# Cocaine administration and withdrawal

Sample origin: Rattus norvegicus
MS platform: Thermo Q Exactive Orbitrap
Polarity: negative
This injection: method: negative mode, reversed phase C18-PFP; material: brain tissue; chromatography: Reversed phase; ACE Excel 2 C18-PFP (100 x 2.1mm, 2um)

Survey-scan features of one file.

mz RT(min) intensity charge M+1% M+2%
899.2 6.18 1.3e4 - - -
378.4 6.18 1.3e4 - - -
944.1 6.18 1.3e4 - - -
922.5 6.18 1.2e4 - - -
799.1 6.18 1.1e4 - - -
319.3 6.18 1.1e4 - - -
791.7 6.18 1.1e4 - - -
872.5 6.18 9.7e3 - - -
811.6 6.18 9.3e3 1 63 -
699.5 6.18 7.6e3 - - -
813.3 6.18 6.4e3 - - -
123.0 6.18 5.5e3 - - -
829.1 6.18 5.5e3 - - -
417.2 6.19 3.5e4 1 34 -
904.3 6.19 2.5e4 - - -
561.6 6.19 2.3e4 - - -
914.6 6.19 2.3e4 - - -
379.9 6.19 2.0e4 - - -
715.6 6.19 1.9e4 - - -
836.6 6.19 1.6e4 - - -
301.3 6.19 1.5e4 - - -
912.4 6.19 1.4e4 - - -
758.4 6.19 1.3e4 - - -
369.4 6.19 1.3e4 - - -
774.6 6.19 1.1e4 - - -
929.4 6.19 1.1e4 - - -
996.4 6.19 8.9e3 - - -
853.6 6.19 8.7e3 - - -
985.3 6.19 7.4e3 - - -
135.0 6.19 7.2e3 - - -
975.2 6.19 7.2e3 - - -
308.4 6.19 6.3e3 - - -
717.6 6.20 4.1e4 - - -
888.6 6.20 3.4e4 - - -
655.5 6.20 2.7e4 - - -
800.1 6.20 2.5e4 - - -
980.8 6.20 2.0e4 1 77 -
715.8 6.20 1.6e4 - - -
944.8 6.20 1.3e4 - - -
647.5 6.20 1.1e4 - - -
644.7 6.20 1.1e4 - - -
778.3 6.20 8.9e3 1 59 -
703.7 6.20 8.8e3 - - -
869.2 6.20 8.3e3 - - -
940.5 6.20 7.4e3 - - -
702.7 6.20 7.1e3 - - -
984.5 6.20 6.4e3 - - -
733.7 6.20 6.3e3 - - -
806.2 6.20 5.8e3 - - -
878.4 6.20 2.3e4 - - -
810.5 6.20 2.2e4 - - -
822.0 6.20 2.1e4 - - -
945.3 6.20 1.4e4 - - -
392.6 6.20 1.1e4 - - -
885.4 6.20 1.1e4 - - -
905.8 6.20 1.1e4 - - -
322.5 6.20 7.7e3 - - -
583.3 6.20 7.4e3 - - -
699.2 6.20 7.2e3 - - -
934.5 6.20 7.1e3 - - -
404.4 6.20 6.8e3 - - -
870.9 6.20 6.6e3 - - -
141.0 6.20 5.8e3 - - -
639.6 6.20 5.7e3 - - -
716.6 6.21 4.4e4 - - -
810.2 6.21 2.3e4 - - -
861.0 6.21 1.5e4 - - -
969.1 6.21 1.4e4 1 93 -
938.3 6.21 1.3e4 - - -
480.5 6.21 1.2e4 - - -
954.2 6.21 1.1e4 - - -
994.2 6.21 1.1e4 1 88 -
931.2 6.21 1.1e4 - - -
776.6 6.21 8.7e3 - - -
720.7 6.21 7.8e3 - - -
815.3 6.21 7.5e3 - - -
503.3 6.21 7.4e3 - - -
780.5 6.21 7.1e3 - - -
151.0 6.21 5.7e3 - - -
897.1 6.22 3.3e4 1 52 -
441.4 6.22 2.3e4 1 32 -
916.3 6.22 2.0e4 - - -
939.7 6.22 1.4e4 - - -
927.1 6.22 1.3e4 - - -
739.6 6.22 1.3e4 - - -
683.5 6.22 1.3e4 - - -
820.6 6.22 1.3e4 - - -
754.6 6.22 1.1e4 - - -
972.3 6.22 1.1e4 - - -
788.6 6.22 9.3e3 - - -
893.6 6.22 7.9e3 - - -
828.1 6.22 7.2e3 - - -
949.7 6.22 7.0e3 - - -
628.5 6.22 6.2e3 - - -
796.5 6.22 6.1e3 - - -
687.6 6.23 3.5e4 1 40 -
684.5 6.23 2.3e4 - - -
809.4 6.23 1.7e4 - - -
425.3 6.23 1.6e4 1 36 -
918.8 6.23 1.2e4 - - -
373.4 6.23 1.2e4 - - -
967.4 6.23 1.2e4 - - -
896.1 6.23 1.2e4 - - -
927.8 6.23 1.1e4 - - -
910.4 6.23 9.3e3 - - -
670.9 6.23 9.2e3 - - -
221.0 6.23 6.4e3 - - -
751.7 6.23 6.4e3 - - -
679.4 6.23 5.5e3 - - -
821.4 6.24 3.0e4 1 39 -
536.6 6.24 2.9e4 1 47 -
946.0 6.24 2.2e4 - - -
930.6 6.24 1.8e4 1 29 -
939.0 6.24 1.7e4 - - -
964.6 6.24 1.5e4 - - -
682.9 6.24 1.3e4 - - -
952.2 6.24 1.1e4 - - -
884.7 6.24 9.6e3 - - -
998.5 6.24 8.9e3 1 76 -
701.4 6.24 8.3e3 - - -
997.5 6.24 6.9e3 - - -
781.5 6.24 6.9e3 1 50 -
794.3 6.24 6.6e3 1 60 -
676.6 6.24 6.5e3 - - -
961.3 6.24 6.4e3 - - -
398.1 6.24 3.3e4 - - -
372.6 6.24 2.0e4 - - -
959.2 6.24 1.4e4 - - -
959.9 6.24 1.1e4 - - -
808.4 6.24 9.2e3 - - -
842.6 6.24 7.5e3 - - -
921.8 6.24 7.0e3 - - -
948.4 6.24 7.0e3 - - -
957.4 6.24 6.9e3 - - -
652.5 6.24 6.6e3 - - -
339.4 6.25 1.2e4 1 22 -
993.4 6.25 1.2e4 - - -
983.7 6.25 9.5e3 - - -
843.4 6.25 8.8e3 1 67 -
955.9 6.25 8.1e3 - - -
942.2 6.25 8.0e3 - - -
713.5 6.25 7.9e3 - - -
997.0 6.25 7.7e3 - - -
371.9 6.25 7.1e3 - - -
963.0 6.25 6.9e3 - - -
702.4 6.25 6.7e3 - - -
941.4 6.25 6.7e3 - - -
567.7 6.25 6.6e3 - - -
814.3 6.25 6.5e3 - - -
880.5 6.25 6.3e3 - - -
995.9 6.25 6.2e3 - - -
416.2 6.25 5.6e3 - - -
250.8 6.26 2.2e4 - - -
328.7 6.26 1.0e4 - - -
828.6 6.26 9.2e3 - - -
824.3 6.26 7.8e3 - - -
967.8 6.26 7.4e3 - - -
500.7 6.26 7.3e3 - - -
856.2 6.26 7.1e3 - - -
934.7 6.26 6.7e3 - - -
658.6 6.26 6.7e3 - - -
374.1 6.26 6.4e3 - - -
693.8 6.26 6.3e3 - - -
870.4 6.26 5.4e3 - - -
440.6 6.27 2.8e4 - - -
334.7 6.27 2.7e4 - - -
272.9 6.27 2.1e4 - - -
264.8 6.27 9.6e3 - - -
206.9 6.27 8.2e3 - - -
791.0 6.27 6.7e3 - - -
868.7 6.27 6.5e3 - - -
484.6 6.27 2.8e4 1 14 -
356.7 6.27 2.7e4 1 10 -
612.9 6.27 1.4e4 - - -
378.7 6.27 1.3e4 - - -
167.0 6.27 1.3e4 - - -
824.8 6.27 1.2e4 - - -
454.5 6.27 1.1e4 1 22 -
590.6 6.27 9.8e3 - - -
802.6 6.27 7.8e3 - - -
990.2 6.27 6.9e3 - - -
924.8 6.27 6.7e3 - - -
498.9 6.27 5.8e3 - - -
440.1 6.28 1.7e4 - - -
185.0 6.28 1.5e4 - - -
506.9 6.28 1.5e4 - - -
145.0 6.28 1.5e4 - - -
228.9 6.28 1.5e4 - - -
348.1 6.28 1.0e4 - - -
389.8 6.28 1.0e4 - - -
189.0 6.28 9.9e3 - - -
337.0 6.28 5.4e3 - - -
436.9 6.29 7.7e3 - - -
431.7 6.29 6.5e3 - - -
416.9 6.29 6.1e3 - - -
522.2 6.29 5.5e3 - - -
101.0 6.30 1.4e4 - - -
418.8 6.32 7.0e3 - - -
350.8 6.35 5.7e3 - - -
279.1 6.35 5.5e3 - - -
